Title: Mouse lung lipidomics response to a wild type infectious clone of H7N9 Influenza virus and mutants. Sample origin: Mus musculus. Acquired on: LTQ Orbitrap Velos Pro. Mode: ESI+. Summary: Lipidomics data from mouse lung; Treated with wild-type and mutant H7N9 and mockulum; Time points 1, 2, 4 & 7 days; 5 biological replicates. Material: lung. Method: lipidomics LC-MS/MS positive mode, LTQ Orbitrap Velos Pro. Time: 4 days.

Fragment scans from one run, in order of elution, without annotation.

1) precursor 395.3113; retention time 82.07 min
n|m/z (Th)|Int.
1|109.125|72
2|111.049|75
3|123.127|61
4|125.042|41
5|137.162|51
6|151.087|112
7|165.201|93
8|193.141|90
9|207.093|42
10|221.183|50
11|235.262|45
12|281.240|46
13|289.312|45
14|307.269|61
15|317.322|42
16|321.336|50
17|335.214|333
18|337.305|62
19|349.377|68
20|359.410|170
21|377.292|1000
22|378.301|110

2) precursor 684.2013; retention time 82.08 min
n|m/z (Th)|Int.
1|100.112|58
2|118.050|26
3|149.045|290
4|167.055|64
5|207.031|29
6|221.084|396
7|223.063|52
8|225.042|305
9|239.095|201
10|266.998|43
11|281.051|139
12|285.010|219
13|299.062|138
14|341.018|742
15|355.069|588
16|359.028|1000
17|400.983|111
18|415.038|30
19|418.995|56
20|429.089|347
21|475.004|71
22|569.400|47

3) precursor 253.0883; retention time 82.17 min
n|m/z (Th)|Int.
1|123.130|47
2|125.127|23
3|127.088|15
4|137.068|21
5|141.150|20
6|149.078|28
7|151.165|30
8|153.138|21
9|165.178|21
10|168.962|99
11|175.182|34
12|177.104|46
13|179.170|45
14|183.145|19
15|193.075|160
16|195.060|224
17|196.077|27
18|197.192|69
19|207.201|52
20|211.009|1000
21|217.182|104
22|235.161|582

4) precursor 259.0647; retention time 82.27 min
n|m/z (Th)|Int.
1|113.032|72
2|133.086|42
3|135.104|57
4|157.043|121
5|159.198|71
6|161.166|70
7|163.199|60
8|171.085|85
9|175.219|63
10|179.218|55
11|185.126|167
12|187.126|82
13|199.226|342
14|201.107|134
15|213.204|120
16|216.214|49
17|217.185|558
18|224.214|123
19|227.224|193
20|231.207|75
21|241.134|1000
22|242.238|617

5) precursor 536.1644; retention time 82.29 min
n|m/z (Th)|Int.
1|100.112|72
2|147.066|41
3|149.045|482
4|167.055|89
5|221.084|117
6|223.063|105
7|239.095|55
8|281.051|823
9|299.062|1000
10|320.920|72
11|322.915|35
12|326.966|48
13|341.018|110
14|344.976|141
15|358.844|61
16|359.028|144
17|415.037|595
18|417.857|219
19|434.860|33
20|451.864|52
21|476.870|443
22|503.107|69

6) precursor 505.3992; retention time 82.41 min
n|m/z (Th)|Int.
1|174.137|50
2|191.094|57
3|195.079|55
4|201.158|53
5|283.126|56
6|308.317|59
7|339.294|56
8|391.439|53
9|415.228|50
10|431.385|127
11|443.470|111
12|445.368|353
13|447.096|387
14|448.368|68
15|449.311|61
16|460.373|54
17|461.441|109
18|469.394|106
19|486.662|165
20|487.421|1000
21|488.441|226
22|496.952|186

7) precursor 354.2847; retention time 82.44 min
n|m/z (Th)|Int.
1|103.062|1000
2|175.023|678
3|335.199|14
4|336.346|63
5|337.196|308

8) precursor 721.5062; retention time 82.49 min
n|m/z (Th)|Int.
1|96.933|24
2|100.112|43
3|119.124|23
4|184.073|1000
5|185.077|133
6|247.123|27
7|302.264|29
8|338.279|25
9|497.760|31
10|499.317|29
11|559.265|36
12|613.488|29
13|627.922|36
14|635.534|30
15|646.819|30
16|656.325|32

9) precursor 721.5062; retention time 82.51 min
n|m/z (Th)|Int.
1|184.041|347
2|185.140|96
3|403.280|91
4|419.359|102
5|457.301|82
6|469.572|101
7|475.380|110
8|485.467|90
9|515.550|83
10|517.473|113
11|559.603|126
12|561.512|105
13|591.472|183
14|595.471|132
15|604.701|95
16|647.483|176
17|661.464|771
18|663.525|168
19|685.684|148
20|693.672|95
21|703.538|1000
22|704.557|221

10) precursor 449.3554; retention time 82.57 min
n|m/z (Th)|Int.
1|85.117|301
2|86.077|96
3|99.066|196
4|100.123|105
5|141.081|788
6|142.101|623
7|143.104|194
8|149.018|61
9|289.042|404
10|290.147|877
11|291.156|1000
12|307.178|64
13|308.220|259
14|309.214|309
15|361.414|89
16|389.380|156
17|391.435|99
18|413.411|91
19|430.294|59
20|431.392|743
21|432.448|116
22|433.135|92

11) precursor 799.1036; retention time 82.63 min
n|m/z (Th)|Int.
1|92.879|39
2|99.036|44
3|100.112|95
4|123.079|54
5|146.982|158
6|157.807|52
7|184.073|1000
8|185.077|79
9|190.825|54
10|194.090|43
11|194.099|43
12|314.922|127
13|429.067|340
14|491.592|58
15|525.611|49
16|630.144|58
17|739.570|77
18|779.763|48

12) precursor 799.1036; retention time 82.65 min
n|m/z (Th)|Int.
1|184.085|250
2|429.166|99
3|593.761|95
4|605.160|102
5|615.507|81
6|637.413|119
7|649.444|85
8|657.712|142
9|658.686|78
10|681.837|80
11|699.715|113
12|725.613|115
13|737.728|100
14|738.593|97
15|739.705|957
16|740.676|452
17|741.544|166
18|755.662|248
19|763.718|145
20|770.732|72
21|780.712|554
22|781.794|1000

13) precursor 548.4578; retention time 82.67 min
n|m/z (Th)|Int.
1|306.206|87
2|361.233|71
3|417.443|101
4|418.342|109
5|419.268|65
6|436.389|74
7|448.361|200
8|449.343|473
9|460.430|71
10|461.335|156
11|474.536|104
12|475.503|125
13|487.502|83
14|488.413|245
15|489.501|148
16|490.501|158
17|493.284|75
18|503.391|86
19|512.590|68
20|529.626|124
21|530.482|1000
22|531.469|597

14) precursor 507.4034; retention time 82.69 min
n|m/z (Th)|Int.
1|151.129|36
2|181.031|31
3|225.140|52
4|237.230|41
5|278.051|31
6|307.267|30
7|321.300|32
8|377.367|46
9|393.358|29
10|394.429|29
11|407.406|33
12|419.376|61
13|447.322|289
14|448.481|135
15|449.297|137
16|450.071|261
17|462.420|592
18|463.336|42
19|471.488|146
20|489.427|1000
21|490.338|101
22|498.844|46

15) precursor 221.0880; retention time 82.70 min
n|m/z (Th)|Int.
1|90.952|24
2|102.952|51
3|104.968|120
4|116.968|77
5|118.984|1000
6|132.999|61
7|136.994|23
8|160.927|22
9|161.031|540
10|161.132|10
11|175.112|11
12|179.041|210
13|179.105|10
14|221.088|920

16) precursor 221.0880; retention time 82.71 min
n|m/z (Th)|Int.
1|71.099|27
2|118.895|59
3|121.165|49
4|131.053|51
5|133.114|46
6|135.124|25
7|137.082|71
8|150.023|22
9|151.104|21
10|153.050|31
11|161.054|393
12|161.980|21
13|163.129|223
14|164.161|43
15|165.108|126
16|175.149|135
17|177.185|131
18|179.117|189
19|180.012|55
20|193.166|96
21|203.095|1000
22|203.955|171

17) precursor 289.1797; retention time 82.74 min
n|m/z (Th)|Int.
1|88.089|82
2|106.100|445
3|107.044|138
4|161.078|78
5|163.031|55
6|177.146|72
7|185.227|70
8|189.106|52
9|191.200|89
10|205.162|67
11|213.141|69
12|215.200|90
13|228.211|140
14|229.011|542
15|230.103|292
16|231.112|78
17|233.276|71
18|243.208|182
19|247.156|157
20|261.208|81
21|271.141|1000
22|272.154|222

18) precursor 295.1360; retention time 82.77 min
n|m/z (Th)|Int.
1|99.084|29
2|123.062|77
3|137.107|82
4|149.134|76
5|167.068|29
6|179.127|58
7|193.121|41
8|201.160|26
9|206.994|189
10|209.098|33
11|211.096|26
12|221.145|52
13|233.232|27
14|235.073|162
15|237.053|1000
16|241.157|27
17|249.209|87
18|252.993|82
19|259.214|116
20|267.212|44
21|277.176|807
22|278.135|76

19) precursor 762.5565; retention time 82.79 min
n|m/z (Th)|Int.
1|100.112|816
2|125.000|27
3|184.073|1000
4|185.077|38
5|186.077|17
6|495.266|59
7|551.327|116
8|607.391|92
9|663.455|22

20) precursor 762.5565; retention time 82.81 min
n|m/z (Th)|Int.
1|183.972|232
2|504.848|11
3|507.174|12
4|577.578|18
5|607.471|69
6|663.452|1000
7|664.428|31
8|702.615|20
9|704.593|13
10|726.788|15
11|744.571|89
12|745.662|31

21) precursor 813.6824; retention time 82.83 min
n|m/z (Th)|Int.
1|183.969|1000
2|461.472|14
3|540.547|14
4|571.524|14
5|619.142|15
6|627.724|15
7|628.608|123
8|673.662|22
9|683.665|29
10|727.574|14
11|728.567|26
12|739.502|16
13|740.703|17
14|741.741|17
15|753.534|78
16|754.592|48
17|755.788|38
18|767.783|19
19|769.868|15
20|777.611|15
21|795.661|337
22|796.714|51

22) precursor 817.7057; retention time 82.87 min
n|m/z (Th)|Int.
1|184.036|1000
2|184.979|143
3|186.039|29
4|479.163|19
5|533.479|20
6|573.343|25
7|645.520|32
8|676.765|41
9|677.665|79
10|723.776|20
11|726.724|22
12|729.688|25
13|743.676|38
14|757.853|122
15|758.842|44
16|759.581|55
17|771.675|29
18|781.262|21
19|781.956|24
20|799.089|22
21|799.775|374
22|800.749|82

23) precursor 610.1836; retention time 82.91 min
n|m/z (Th)|Int.
1|100.112|53
2|147.066|15
3|149.045|165
4|167.055|25
5|221.084|286
6|225.044|31
7|239.095|134
8|255.232|16
9|266.999|60
10|268.976|14
11|281.051|159
12|283.263|74
13|285.010|295
14|299.062|215
15|311.295|12
16|344.977|55
17|355.070|1000
18|373.083|15
19|400.984|111
20|415.036|89
21|418.995|71
22|489.058|16

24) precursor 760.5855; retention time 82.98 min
n|m/z (Th)|Int.
1|183.982|1000
2|184.978|27
3|281.016|159
4|282.046|99
5|282.982|116
6|355.105|46
7|429.106|29
8|430.197|59
9|431.054|120
10|503.153|97
11|504.092|107
12|505.082|174
13|506.113|39
14|606.656|26
15|619.670|55
16|700.580|54
17|701.689|33
18|702.674|42
19|724.712|28
20|741.978|41
21|742.744|292
22|743.614|62

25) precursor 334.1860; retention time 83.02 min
n|m/z (Th)|Int.
1|98.985|169
2|101.063|422
3|109.138|142
4|111.106|198
5|113.040|232
6|115.036|262
7|123.023|242
8|124.989|136
9|131.068|117
10|141.054|115
11|149.016|205
12|155.113|140
13|167.088|191
14|169.019|300
15|171.066|391
16|267.009|102
17|274.091|171
18|289.223|104
19|292.318|101
20|299.178|146
21|316.275|638
22|317.117|1000

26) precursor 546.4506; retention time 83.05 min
n|m/z (Th)|Int.
1|141.061|17
2|289.262|17
3|307.336|14
4|335.349|13
5|341.340|12
6|356.338|13
7|372.394|15
8|384.001|17
9|447.337|1000
10|458.660|16
11|472.295|24
12|486.491|20
13|487.920|29
14|488.529|29
15|489.572|14
16|500.377|24
17|510.829|18
18|512.286|15
19|527.571|20
20|528.416|204
21|529.428|280
22|537.794|22

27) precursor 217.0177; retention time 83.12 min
n|m/z (Th)|Int.
1|95.091|32
2|111.146|32
3|114.134|45
4|115.014|44
5|121.093|39
6|123.068|29
7|129.035|37
8|143.164|56
9|147.081|100
10|155.125|374
11|157.029|719
12|157.972|89
13|159.163|56
14|161.044|31
15|171.081|49
16|173.077|628
17|173.998|41
18|175.068|302
19|175.999|429
20|185.154|121
21|199.039|1000
22|200.162|152

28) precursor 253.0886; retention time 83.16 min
n|m/z (Th)|Int.
1|95.086|36
2|100.112|68
3|107.086|22
4|108.927|722
5|109.101|40
6|116.968|67
7|123.080|38
8|123.117|37
9|126.937|148
10|132.963|201
11|149.132|38
12|150.973|64
13|168.984|1000
14|177.128|23
15|179.068|36
16|195.036|65
17|195.101|31
18|211.031|185
19|211.153|30
20|217.158|31
21|235.147|24
22|235.166|42

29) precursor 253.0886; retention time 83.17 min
n|m/z (Th)|Int.
1|109.119|21
2|111.114|27
3|123.037|39
4|137.132|30
5|163.087|21
6|165.154|26
7|168.996|91
8|175.026|22
9|179.150|31
10|181.127|16
11|189.178|23
12|191.186|17
13|193.135|136
14|195.007|197
15|196.041|17
16|197.170|31
17|207.167|48
18|210.966|1000
19|212.006|29
20|217.158|91
21|235.138|424
22|236.161|39

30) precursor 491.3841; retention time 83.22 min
n|m/z (Th)|Int.
1|255.197|62
2|263.248|47
3|269.131|39
4|333.251|47
5|361.325|40
6|391.452|49
7|392.280|121
8|403.269|173
9|415.409|43
10|417.388|65
11|429.343|64
12|431.326|223
13|432.334|65
14|433.275|91
15|435.167|141
16|445.453|61
17|449.876|56
18|455.556|46
19|473.357|1000
20|474.398|165
21|475.249|48
22|482.953|82

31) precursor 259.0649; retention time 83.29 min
n|m/z (Th)|Int.
1|147.084|66
2|156.955|161
3|169.098|63
4|173.115|119
5|175.189|318
6|184.033|98
7|185.176|154
8|188.042|74
9|189.097|56
10|198.145|127
11|199.152|187
12|200.171|95
13|203.180|169
14|213.210|213
15|214.968|128
16|217.035|686
17|223.177|81
18|225.103|81
19|227.106|128
20|231.155|99
21|241.140|1000
22|242.200|471

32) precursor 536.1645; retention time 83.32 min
n|m/z (Th)|Int.
1|100.112|54
2|147.066|43
3|149.045|462
4|167.055|90
5|221.084|116
6|223.063|96
7|239.095|49
8|281.051|782
9|299.062|1000
10|302.908|48
11|320.920|91
12|322.914|43
13|341.018|113
14|344.976|154
15|358.845|52
16|359.029|145
17|415.037|543
18|417.857|243
19|433.853|41
20|451.861|43
21|476.870|477
22|503.107|77

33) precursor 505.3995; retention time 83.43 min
n|m/z (Th)|Int.
1|209.049|69
2|281.269|101
3|319.293|82
4|341.136|71
5|353.326|91
6|375.226|76
7|399.078|69
8|411.317|62
9|417.211|163
10|420.459|53
11|431.379|216
12|445.452|251
13|446.754|219
14|447.422|205
15|450.152|66
16|459.528|53
17|460.318|108
18|461.488|71
19|469.438|270
20|487.398|1000
21|488.425|226
22|497.233|178

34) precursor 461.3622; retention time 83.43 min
n|m/z (Th)|Int.
1|97.101|34
2|100.112|79
3|101.116|35
4|149.023|1000
5|167.033|43
6|207.177|26
7|227.123|26
8|255.120|103
9|262.994|27
10|265.174|24
11|269.137|42
12|329.157|36
13|387.171|113
14|407.948|24
15|434.931|26
16|438.333|25
17|443.374|30
18|458.236|23
19|461.358|101

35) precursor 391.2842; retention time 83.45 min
n|m/z (Th)|Int.
1|113.066|321
2|148.986|925
3|166.962|210
4|233.038|23
5|261.046|239
6|279.107|1000
7|280.027|12
8|289.185|12
9|303.232|11
10|331.259|24
11|333.237|19
12|349.291|12
13|373.264|106
14|374.251|23

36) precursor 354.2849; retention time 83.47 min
n|m/z (Th)|Int.
1|103.070|1000
2|163.188|10
3|175.076|709
4|337.266|297

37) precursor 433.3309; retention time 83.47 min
n|m/z (Th)|Int.
1|95.086|13
2|98.984|1000
3|100.112|14
4|123.081|15
5|123.116|14
6|149.023|480
7|208.953|135
8|210.950|162
9|239.002|10
10|260.847|11
11|265.248|12
12|276.209|12
13|322.917|16
14|392.063|12

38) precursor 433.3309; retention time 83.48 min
n|m/z (Th)|Int.
1|85.115|348
2|127.076|646
3|141.094|689
4|148.973|230
5|208.969|48
6|211.066|68
7|275.120|1000
8|289.173|875
9|293.170|309
10|307.203|241
11|318.932|68
12|320.956|591
13|322.004|48
14|322.941|368
15|324.024|45
16|345.235|39
17|373.311|44
18|375.329|44
19|391.166|26
20|397.176|30
21|415.375|201
22|416.364|74

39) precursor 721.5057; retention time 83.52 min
n|m/z (Th)|Int.
1|91.921|25
2|100.112|53
3|184.073|1000
4|185.077|153
5|213.815|28
6|245.126|32
7|290.733|26
8|306.135|29
9|307.155|35
10|357.141|28
11|394.717|31
12|414.000|27
13|595.253|33
14|652.208|28
15|661.462|45

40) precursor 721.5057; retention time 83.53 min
n|m/z (Th)|Int.
1|184.036|205
2|307.203|74
3|405.298|93
4|477.289|70
5|485.335|72
6|501.713|72
7|533.337|117
8|559.426|102
9|575.465|80
10|591.392|175
11|617.547|92
12|633.366|169
13|641.103|74
14|645.478|76
15|647.403|373
16|661.435|707
17|663.453|248
18|675.683|127
19|685.680|75
20|687.092|104
21|703.436|1000
22|704.602|127

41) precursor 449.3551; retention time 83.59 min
n|m/z (Th)|Int.
1|85.119|280
2|86.091|94
3|99.090|230
4|100.047|186
5|141.048|836
6|142.063|585
7|143.087|131
8|148.960|65
9|289.010|378
10|290.096|994
11|291.121|1000
12|307.050|76
13|308.142|284
14|309.093|337
15|361.278|119
16|389.255|236
17|391.215|109
18|407.119|47
19|413.311|88
20|431.323|795
21|432.283|84
22|433.102|109

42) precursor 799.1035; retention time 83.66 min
n|m/z (Th)|Int.
1|100.113|115
2|105.892|48
3|123.042|72
4|146.982|150
5|184.073|1000
6|185.077|71
7|195.030|67
8|239.009|59
9|289.155|69
10|314.713|51
11|314.925|78
12|428.068|54
13|429.064|361
14|454.074|48
15|467.434|54
16|545.999|53
17|581.571|57
18|593.589|64
19|735.732|72
20|739.545|69

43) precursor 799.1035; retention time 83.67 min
n|m/z (Th)|Int.
1|184.109|309
2|525.604|145
3|553.562|135
4|637.049|143
5|657.681|151
6|669.618|139
7|683.491|127
8|710.702|130
9|711.745|185
10|725.720|139
11|737.869|183
12|739.751|1000
13|740.640|521
14|741.695|200
15|753.672|144
16|755.694|321
17|756.821|175
18|763.681|137
19|765.620|129
20|780.742|658
21|781.735|918
22|782.651|202

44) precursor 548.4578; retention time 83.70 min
n|m/z (Th)|Int.
1|283.142|52
2|305.134|106
3|306.202|56
4|329.235|46
5|417.231|72
6|418.232|128
7|436.773|47
8|448.323|106
9|449.412|364
10|460.419|55
11|474.487|82
12|475.489|98
13|488.275|257
14|489.415|185
15|490.358|178
16|504.421|47
17|512.544|104
18|513.312|55
19|530.428|1000
20|531.446|554
21|539.183|51
22|539.831|70

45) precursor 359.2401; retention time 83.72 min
n|m/z (Th)|Int.
1|100.127|29
2|115.039|31
3|123.057|48
4|197.088|42
5|211.129|32
6|237.028|34
7|245.155|48
8|255.184|87
9|268.984|32
10|271.161|87
11|285.156|30
12|298.281|31
13|299.169|90
14|301.221|86
15|303.090|44
16|313.233|29
17|315.256|45
18|317.119|38
19|324.228|35
20|341.254|474
21|342.262|192
22|359.239|1000

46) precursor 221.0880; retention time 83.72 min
n|m/z (Th)|Int.
1|90.952|31
2|102.952|57
3|104.968|115
4|116.968|89
5|118.984|1000
6|132.999|58
7|136.994|23
8|160.927|19
9|161.031|459
10|177.048|11
11|179.041|193
12|179.106|13
13|221.087|658

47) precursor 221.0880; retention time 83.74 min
n|m/z (Th)|Int.
1|109.106|48
2|113.152|56
3|119.051|35
4|123.142|98
5|133.018|40
6|135.146|34
7|137.127|119
8|147.109|48
9|149.156|69
10|151.049|54
11|161.013|221
12|161.845|43
13|163.116|217
14|164.111|75
15|165.114|119
16|175.058|163
17|177.185|113
18|178.140|47
19|179.101|231
20|193.131|159
21|203.151|1000
22|203.986|112

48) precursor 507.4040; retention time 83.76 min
n|m/z (Th)|Int.
1|151.055|32
2|252.961|56
3|271.058|55
4|335.230|34
5|361.138|44
6|393.323|40
7|403.296|60
8|407.228|36
9|419.296|133
10|433.281|77
11|447.291|260
12|448.272|92
13|449.109|115
14|449.995|268
15|461.358|82
16|462.311|525
17|471.444|86
18|477.358|33
19|489.399|1000
20|490.347|168
21|498.853|45
22|507.403|501

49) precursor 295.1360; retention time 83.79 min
n|m/z (Th)|Int.
1|109.136|38
2|123.068|135
3|149.195|74
4|151.125|42
5|153.104|35
6|157.116|35
7|165.195|36
8|177.219|36
9|179.107|44
10|183.069|35
11|207.042|161
12|221.130|39
13|235.059|159
14|237.071|1000
15|237.910|47
16|249.282|76
17|251.188|32
18|253.177|80
19|259.223|110
20|267.309|60
21|277.225|902
22|278.232|74

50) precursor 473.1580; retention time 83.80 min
n|m/z (Th)|Int.
1|100.112|48
2|103.075|164
3|109.100|30
4|116.968|185
5|123.042|57
6|167.153|36
7|181.083|44
8|195.036|1000
9|209.077|63
10|211.094|32
11|237.083|399
12|237.147|43
13|251.124|33
14|255.121|78
15|267.121|84
16|296.942|36
17|305.095|40
18|313.162|31
19|341.155|58
20|361.156|137
21|399.206|33
22|417.218|213

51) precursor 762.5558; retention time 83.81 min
n|m/z (Th)|Int.
1|100.112|876
2|125.000|23
3|184.073|1000
4|185.077|37
5|186.077|15
6|495.265|60
7|551.327|124
8|607.391|92
9|663.453|28

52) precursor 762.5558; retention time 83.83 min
n|m/z (Th)|Int.
1|183.974|260
2|184.980|12
3|577.626|16
4|607.461|71
5|621.671|15
6|632.528|15
7|663.466|1000
8|664.205|56
9|702.587|25
10|704.556|19
11|727.479|11
12|744.741|86
13|745.781|29

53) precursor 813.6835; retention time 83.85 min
n|m/z (Th)|Int.
1|183.943|1000
2|609.268|13
3|619.132|14
4|628.635|126
5|630.898|17
6|667.541|18
7|673.589|47
8|725.610|24
9|726.754|19
10|728.609|24
11|739.555|23
12|751.742|17
13|753.407|61
14|754.716|49
15|755.862|35
16|756.628|22
17|767.737|20
18|769.017|13
19|777.675|23
20|795.712|463
21|796.796|34
22|804.817|14

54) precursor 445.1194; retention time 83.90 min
n|m/z (Th)|Int.
1|139.081|40
2|181.039|13
3|195.089|16
4|197.090|13
5|239.128|15
6|253.191|14
7|255.087|21
8|287.158|20
9|289.172|36
10|305.287|13
11|307.253|42
12|313.143|31
13|329.279|17
14|341.075|51
15|357.315|17
16|371.324|35
17|385.082|37
18|387.390|21
19|389.290|12
20|427.359|108
21|429.062|1000
22|429.927|21

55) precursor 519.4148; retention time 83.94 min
n|m/z (Th)|Int.
1|195.113|52
2|253.131|65
3|255.094|82
4|267.131|56
5|313.254|80
6|327.209|51
7|333.198|49
8|387.252|96
9|389.267|85
10|419.515|68
11|431.387|59
12|445.325|75
13|457.435|55
14|459.399|292
15|461.300|249
16|462.233|48
17|473.572|54
18|483.402|84
19|500.875|138
20|501.494|1000
21|502.375|190
22|503.177|108

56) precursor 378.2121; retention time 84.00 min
n|m/z (Th)|Int.
1|97.134|133
2|99.082|159
3|100.127|81
4|101.020|113
5|109.143|82
6|111.149|118
7|113.087|88
8|115.105|126
9|123.158|192
10|248.211|95
11|289.319|80
12|290.192|96
13|315.173|96
14|318.241|190
15|320.166|132
16|336.260|113
17|342.202|92
18|343.212|219
19|350.403|92
20|359.304|176
21|360.251|1000
22|361.182|694

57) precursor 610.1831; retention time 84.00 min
n|m/z (Th)|Int.
1|100.112|76
2|149.045|474
3|167.055|102
4|221.084|538
5|225.044|62
6|239.095|239
7|255.232|40
8|266.999|171
9|268.978|39
10|281.051|340
11|283.263|225
12|285.009|1000
13|299.062|422
14|311.295|26
15|326.965|43
16|339.039|30
17|341.020|21
18|344.976|163
19|355.069|975
20|400.984|275
21|415.036|64
22|418.995|147

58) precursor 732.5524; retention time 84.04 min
n|m/z (Th)|Int.
1|183.973|1000
2|364.405|19
3|425.198|16
4|496.335|24
5|547.482|17
6|591.543|42
7|614.861|17
8|618.467|14
9|647.614|19
10|670.670|13
11|672.703|57
12|674.486|33
13|683.140|15
14|686.535|18
15|689.672|19
16|696.735|15
17|697.539|28
18|700.705|17
19|713.954|49
20|714.638|239
21|715.616|174
22|724.111|15

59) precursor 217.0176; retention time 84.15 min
n|m/z (Th)|Int.
1|113.957|59
2|114.999|70
3|125.096|48
4|133.013|86
5|140.017|57
6|147.142|77
7|155.021|532
8|155.829|36
9|157.034|836
10|157.934|170
11|159.052|90
12|161.122|109
13|162.917|31
14|173.061|484
15|174.074|104
16|175.102|201
17|175.988|465
18|180.940|107
19|185.125|59
20|189.191|157
21|199.095|1000
22|200.090|147

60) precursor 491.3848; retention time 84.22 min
n|m/z (Th)|Int.
1|269.149|45
2|309.233|41
3|333.288|56
4|361.295|34
5|391.295|68
6|392.336|105
7|403.289|132
8|417.284|78
9|419.320|49
10|431.337|320
11|432.153|42
12|433.363|182
13|435.271|102
14|445.495|42
15|446.314|37
16|447.377|37
17|449.361|60
18|450.066|53
19|455.447|80
20|473.408|1000
21|474.452|208
22|483.098|92

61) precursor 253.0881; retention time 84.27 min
n|m/z (Th)|Int.
1|125.040|34
2|127.016|14
3|141.121|30
4|151.019|58
5|153.166|20
6|161.134|14
7|165.083|20
8|168.955|61
9|175.055|26
10|177.126|18
11|179.030|52
12|181.001|19
13|189.142|24
14|193.016|134
15|195.065|198
16|197.036|58
17|207.207|68
18|210.957|1000
19|217.130|117
20|225.114|26
21|235.146|534
22|236.108|53

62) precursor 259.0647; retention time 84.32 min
n|m/z (Th)|Int.
1|151.071|96
2|153.014|84
3|156.903|366
4|175.097|293
5|181.086|91
6|185.066|86
7|187.026|93
8|189.154|84
9|197.080|77
10|199.044|358
11|201.221|125
12|203.156|125
13|213.092|93
14|216.175|150
15|217.081|625
16|218.060|76
17|223.247|119
18|227.012|173
19|230.246|79
20|231.143|201
21|241.112|1000
22|242.109|664

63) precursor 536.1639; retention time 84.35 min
n|m/z (Th)|Int.
1|100.112|58
2|147.065|45
3|149.045|516
4|167.055|107
5|221.084|123
6|223.063|99
7|239.095|62
8|281.051|867
9|299.062|1000
10|302.908|52
11|320.920|78
12|326.966|57
13|341.018|110
14|344.976|171
15|358.844|48
16|359.028|153
17|415.037|605
18|417.857|241
19|433.852|39
20|451.863|52
21|476.870|399
22|503.106|76
